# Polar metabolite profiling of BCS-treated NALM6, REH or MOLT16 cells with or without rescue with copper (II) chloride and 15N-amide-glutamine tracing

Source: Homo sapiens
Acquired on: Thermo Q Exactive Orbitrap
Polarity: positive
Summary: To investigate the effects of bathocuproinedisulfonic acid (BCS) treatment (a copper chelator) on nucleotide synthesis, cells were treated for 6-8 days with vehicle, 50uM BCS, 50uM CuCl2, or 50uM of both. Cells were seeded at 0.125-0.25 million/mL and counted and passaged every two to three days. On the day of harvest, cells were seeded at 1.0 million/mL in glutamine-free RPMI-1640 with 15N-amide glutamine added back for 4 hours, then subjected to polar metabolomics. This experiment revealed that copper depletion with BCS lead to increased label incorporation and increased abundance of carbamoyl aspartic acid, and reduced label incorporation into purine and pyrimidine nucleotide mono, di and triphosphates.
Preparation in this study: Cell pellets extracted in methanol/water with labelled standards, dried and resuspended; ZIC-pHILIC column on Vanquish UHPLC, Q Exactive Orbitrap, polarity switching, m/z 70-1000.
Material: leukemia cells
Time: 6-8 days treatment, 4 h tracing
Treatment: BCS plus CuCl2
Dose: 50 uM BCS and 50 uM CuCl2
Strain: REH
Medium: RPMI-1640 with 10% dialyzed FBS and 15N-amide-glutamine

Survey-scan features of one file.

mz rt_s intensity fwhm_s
225.069 320 2.0e5 7
269.058 320 1.2e5 25
218.104 320 1.2e5 12
280.074 320 1.1e5 16
140.082 321 8.3e5 13
792.967 321 1.5e5 10
413.786 321 1.4e5 7
140.017 321 1.3e5 35
225.087 321 1.0e5 33
124.082 323 2.3e5 29
124.091 324 2.3e5 17
430.000 324 1.4e5 33
393.290 324 9.8e4 26
286.091 324 9.5e4 17
164.144 324 7.4e4 23
102.091 324 7.3e4 32
92.110 326 9.2e5 28
406.015 326 5.8e5 6
380.984 326 5.1e5 23
184.007 326 4.5e5 25
153.042 326 3.6e5 16
362.973 326 3.4e5 22
382.999 326 3.2e5 51
581.009 326 2.5e5 17
395.993 326 2.2e5 54
165.996 326 1.8e5 41
382.015 326 1.7e5 17
439.037 326 1.5e5 23
566.993 326 1.3e5 12
320.998 326 1.3e5 16
202.017 326 1.2e5 23
312.114 327 9.1e4 17
481.048 328 6.7e5 6
528.075 328 2.7e5 45
535.093 328 1.4e5 41
869.938 328 1.1e5 70
313.142 328 1.0e5 68
418.008 330 2.2e5 20
413.959 330 1.7e5 16
82.053 330 1.4e5 28
350.985 330 1.1e5 32
334.059 330 1.0e5 20
111.067 330 9.2e4 17
97.064 330 9.2e4 12
321.064 330 9.0e4 14
612.997 331 2.5e5 29
188.056 331 1.5e5 38
211.072 333 5.1e5 36
294.053 333 5.0e5 7
379.972 333 3.4e5 78
130.159 333 3.1e5 23
398.010 333 2.6e5 62
275.123 333 2.5e5 65
413.782 333 2.1e5 25
103.500 333 2.0e5 71
348.994 333 1.8e5 29
380.963 333 1.8e5 74
200.002 333 1.5e5 23
366.984 333 1.5e5 25
308.069 333 1.4e5 42
395.970 333 1.1e5 19
323.043 333 1.1e5 20
368.008 333 1.1e5 26
284.033 333 1.0e5 19
414.220 333 1.0e5 9
90.547 333 8.7e4 9
173.129 333 8.1e4 14
133.076 333 8.0e4 16
810.037 334 2.2e5 59
266.022 334 9.3e4 25
247.092 336 3.1e5 32
813.972 337 6.6e5 70
417.996 337 2.0e5 58
414.234 337 1.5e5 36
178.050 337 8.2e4 16
286.055 339 1.1e5 25
336.022 340 5.7e5 17
127.087 340 3.9e5 6
225.069 340 3.1e5 7
127.050 340 3.1e5 17
276.070 340 2.8e5 26
346.978 340 1.7e5 83
285.107 340 1.6e5 41
194.093 340 1.5e5 20
135.055 340 1.3e5 38
304.050 340 1.1e5 48
209.092 340 1.0e5 23
353.115 341 4.4e5 13
108.045 341 2.2e5 25
145.986 341 1.4e5 26
403.004 341 9.8e4 12
199.984 341 9.0e4 32
266.088 341 7.5e4 16
124.091 343 1.4e5 26
256.093 343 8.5e4 25
215.066 344 6.8e5 35
179.082 344 3.0e5 9
398.976 344 2.5e5 12
460.203 344 2.0e5 29
697.016 344 2.0e5 19
124.083 344 1.8e5 16
140.034 344 1.8e5 36
286.091 344 1.3e5 26
163.072 344 1.1e5 29
310.110 344 7.6e4 13
172.142 344 7.5e4 98
122.071 346 8.6e5 16
129.056 346 8.6e5 23
271.038 346 8.5e5 20
319.019 346 7.8e5 25
136.087 346 7.6e5 6
154.098 346 7.2e5 6
431.092 346 6.3e5 16
285.072 346 5.9e5 52
245.076 346 4.9e5 15
152.082 346 4.8e5 6
204.087 346 4.8e5 106
170.093 346 4.1e5 6
181.109 346 3.5e5 6
225.069 346 3.4e5 7
175.098 346 3.4e5 9
205.126 346 2.9e5 26
142.061 346 2.8e5 10
191.093 346 2.7e5 10
209.103 346 2.6e5 10
168.113 346 2.5e5 17
232.119 346 2.4e5 23
205.109 346 2.1e5 22
115.050 346 1.9e5 28
304.065 346 1.9e5 23
229.082 346 1.8e5 48
385.069 346 1.8e5 85
332.097 346 1.8e5 12
233.114 346 1.7e5 15
188.093 346 1.7e5 33
207.124 346 1.7e5 20
321.064 346 1.4e5 12
234.134 346 1.3e5 12
454.054 346 1.3e5 7
286.103 346 1.3e5 22
150.067 346 1.3e5 48
177.077 346 1.2e5 13
667.009 346 1.2e5 16
128.107 346 1.2e5 23
141.103 346 1.2e5 12
150.001 346 1.1e5 22
169.061 346 1.1e5 80
229.199 346 1.1e5 55
219.057 346 1.1e5 74
253.027 346 1.0e5 9
309.226 346 1.0e5 160
246.060 346 1.0e5 13
359.107 346 1.0e5 33
214.180 346 1.0e5 15
251.185 346 9.6e4 49
164.056 346 9.2e4 29
96.044 346 8.4e4 12
128.059 346 8.1e4 10
218.139 346 8.0e4 16
209.056 347 2.8e5 16
217.097 347 1.4e5 16
526.023 347 1.2e5 15
114.045 347 1.1e5 17
233.915 347 1.0e5 20
235.913 347 9.6e4 12
477.950 347 9.3e4 17
352.320 347 8.9e4 45
287.015 349 1.7e5 7
422.011 349 1.3e5 39
335.105 349 1.1e5 25
175.090 349 8.2e4 36
174.057 349 8.1e4 15
227.066 349 7.6e4 32
86.060 350 2.3e5 49
269.076 350 1.7e5 31
459.070 350 1.3e5 35
132.107 350 1.2e5 16
102.091 350 1.1e5 73
560.045 350 1.1e5 16
734.567 350 1.1e5 36
361.123 350 1.1e5 48
787.599 350 9.8e4 22
561.073 350 9.5e4 19
91.107 350 9.2e4 19
761.582 352 1.7e5 45
128.034 352 8.3e4 61
124.063 352 7.7e4 19
245.065 353 8.1e5 26
352.017 353 1.3e5 61
227.183 353 1.2e5 112
138.116 355 6.5e5 20
351.009 355 4.7e5 74
162.076 355 4.1e5 23
296.096 355 1.6e5 26
119.090 355 1.3e5 23
212.165 355 1.2e5 80
329.004 355 1.1e5 77
168.090 355 1.1e5 15
312.114 355 9.4e4 16
393.289 355 7.6e4 9
133.099 356 1.3e5 19
251.095 356 7.2e4 9
283.037 357 7.0e5 48
747.607 357 1.1e5 39
198.186 357 9.3e4 76
231.097 359 9.4e5 44
97.076 359 5.3e5 7
155.093 359 5.0e5 7
156.077 359 4.8e5 6
73.076 359 4.3e5 6
128.082 359 3.4e5 25
117.066 359 3.1e5 9
169.109 359 3.0e5 6
161.092 359 3.0e5 6
197.104 359 2.7e5 7
213.099 359 2.6e5 33
158.118 359 2.4e5 38
193.109 359 2.4e5 9
195.088 359 2.4e5 6
168.077 359 2.3e5 6
194.104 359 2.3e5 12
173.056 359 2.3e5 31
145.097 359 2.2e5 7
208.120 359 2.0e5 23
225.087 359 1.7e5 32
116.082 359 1.6e5 19
178.098 359 1.5e5 30
207.124 359 1.5e5 6
270.054 359 1.5e5 28
185.104 359 1.4e5 25
172.072 359 1.4e5 20
169.072 359 1.3e5 20
200.103 359 1.3e5 13
307.048 359 1.1e5 15
289.072 359 1.1e5 23
365.090 359 1.1e5 36
181.072 359 1.0e5 10
272.124 359 9.9e4 17
157.097 359 9.4e4 9
170.118 359 8.7e4 39
123.092 359 8.4e4 17
201.051 359 8.3e4 20
264.107 359 8.1e4 16
292.113 359 8.0e4 16
203.056 359 7.3e4 26
110.071 360 4.9e5 12
142.098 360 3.4e5 63
130.061 360 2.8e5 35
115.087 360 2.5e5 12
300.063 360 1.4e5 36
277.102 360 1.2e5 31
227.103 360 1.1e5 25
152.017 360 8.9e4 60
243.043 362 1.5e5 20
253.081 365 2.6e5 22
111.067 365 1.2e5 23
202.017 365 1.1e5 12
275.069 365 8.1e4 20
196.061 366 4.2e5 26
190.071 366 2.8e5 32
76.039 366 2.2e5 32
212.038 366 1.3e5 138
299.122 366 1.2e5 17
245.113 366 1.1e5 58
232.101 366 9.4e4 23
313.142 368 8.6e4 10
160.061 372 9.0e5 31
169.015 372 8.6e4 39
143.034 372 7.9e4 13
159.092 372 7.5e4 12
125.023 372 7.5e4 17
501.002 372 7.3e4 12
146.060 373 1.1e5 17
272.087 373 9.4e4 9
113.023 375 6.8e5 23
109.063 375 6.6e5 20
155.069 375 6.1e5 22
216.087 375 3.6e5 28
104.053 375 3.0e5 16
72.044 375 2.6e5 47
140.045 375 2.1e5 19
680.474 375 1.4e5 57
331.112 375 1.1e5 113
202.083 375 1.0e5 16
135.028 375 1.0e5 19
118.065 375 8.8e4 47
158.077 375 8.2e4 6
319.065 376 6.0e5 45
158.068 376 5.9e5 23
516.038 376 5.3e5 38
548.011 376 2.7e5 22
556.031 376 2.3e5 26
270.090 376 2.1e5 54
137.045 376 2.0e5 20
286.065 376 2.0e5 39
210.061 376 1.5e5 34
140.118 376 1.5e5 41
194.140 376 1.4e5 44
196.043 376 1.4e5 12
157.072 376 1.3e5 25
156.067 376 1.3e5 19
413.982 376 1.2e5 10
127.106 376 1.1e5 38
691.992 376 1.0e5 23
114.103 376 1.0e5 54
90.547 376 1.0e5 48
155.075 376 9.9e4 19
169.145 376 9.8e4 45
113.108 376 9.5e4 20
107.066 376 8.1e4 16
100.087 376 8.0e4 12
450.933 378 2.2e5 26
167.129 379 1.8e5 28
134.035 379 1.2e5 22
130.159 381 2.0e5 29
436.931 382 7.4e4 12
124.083 384 4.1e5 7
163.112 384 1.2e5 186
164.101 384 1.2e5 22
131.034 384 1.1e5 39
228.232 384 7.7e4 28
151.098 385 8.2e5 35
119.082 385 8.2e5 26
138.103 385 4.0e5 48
138.076 385 3.3e5 38
192.125 385 2.0e5 35
134.118 385 1.3e5 25
135.067 385 1.2e5 79
180.125 385 1.2e5 44
420.317 385 1.1e5 199
152.118 385 1.0e5 57
128.107 385 8.7e4 110
144.113 385 8.4e4 32
111.092 387 5.5e5 36
254.095 387 1.9e5 39
141.085 387 1.0e5 66
317.096 388 2.5e5 28
279.091 388 1.1e5 57
272.124 388 7.6e4 10
123.079 389 4.9e5 19
99.068 389 1.3e5 26
82.053 389 1.3e5 26
175.090 389 7.3e4 62
233.076 391 8.2e5 20
131.082 391 8.1e5 61
428.083 391 6.3e5 6
203.067 391 6.0e5 6
410.072 391 5.8e5 6
217.082 391 5.8e5 35
99.055 391 5.5e5 41
167.093 391 5.3e5 40
136.087 391 5.1e5 23
256.056 391 4.7e5 12
126.066 391 4.6e5 15
149.082 391 4.5e5 32
234.072 391 4.3e5 9
189.087 391 3.7e5 22
183.088 391 3.5e5 6
165.077 391 3.4e5 25
170.093 391 3.0e5 7
184.108 391 2.9e5 22
247.092 391 2.9e5 6
195.088 391 2.6e5 6
190.109 391 2.6e5 64
293.097 391 2.5e5 9
114.066 391 2.5e5 29
123.067 391 2.4e5 6
294.081 391 2.4e5 6
185.056 391 2.4e5 20
176.093 391 2.0e5 35
295.048 391 2.0e5 4
191.093 391 2.0e5 13
164.082 391 2.0e5 10
272.087 391 2.0e5 13
182.093 391 2.0e5 7
209.103 391 1.9e5 12
144.077 391 1.9e5 19
158.093 391 1.8e5 23
172.067 391 1.8e5 9
206.104 391 1.6e5 10
214.082 391 1.4e5 7
205.109 391 1.4e5 20
116.082 391 1.3e5 13
189.114 391 1.2e5 12
167.045 391 1.2e5 36
233.114 391 1.2e5 13
183.124 391 1.2e5 38
258.060 391 1.2e5 23
177.077 391 1.1e5 12
107.061 391 1.1e5 16
188.093 391 1.1e5 50
139.062 391 1.1e5 7
200.103 391 9.9e4 10
169.072 391 9.1e4 22
185.104 391 9.1e4 19
135.056 391 8.0e4 54
180.096 391 7.9e4 34
100.051 392 8.4e4 10
255.097 392 7.6e4 15
214.071 394 6.5e5 39
